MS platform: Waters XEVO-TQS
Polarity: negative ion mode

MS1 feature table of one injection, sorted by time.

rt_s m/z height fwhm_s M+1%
13 217.987 2.5e6 18 -
13 170.996 2.2e6 24 -
16 399.027 3.0e6 11 -
19 119.073 3.0e6 21 -
19 196.988 2.7e6 18 -
21 58.442 3.0e6 26 -
21 95.192 2.8e6 18 -
24 174.709 3.7e6 21 -
24 118.945 3.4e6 21 -
24 135.847 2.6e6 18 -
24 117.281 2.0e6 21 -
26 172.340 3.0e6 18 -
26 94.616 2.6e6 18 -
29 158.960 4.8e6 26 -
29 158.639 4.2e6 18 -
29 156.847 3.5e6 18 -
29 146.859 3.5e6 11 -
29 146.923 2.4e6 16 -
32 171.892 6.3e6 33 -
32 171.700 5.5e6 29 -
32 172.020 4.9e6 13 -
32 158.832 4.7e6 18 -
32 171.636 4.6e6 11 -
32 158.768 4.4e6 24 -
32 172.084 4.3e6 13 -
32 159.088 3.6e6 16 -
32 146.667 2.2e6 13 -
34 158.896 3.8e6 13 -
37 338.661 1.1e7 13 -
37 339.429 1.1e7 18 -
37 339.365 1.1e7 11 -
37 338.597 9.2e6 8 -
37 136.040 3.7e6 18 -
37 236.745 3.1e6 49 -
37 158.575 3.1e6 24 -
37 172.276 2.7e6 27 -
40 325.089 1.3e7 13 -
40 339.301 1.2e7 8 -
40 339.109 1.1e7 11 -
40 325.153 1.1e7 8 -
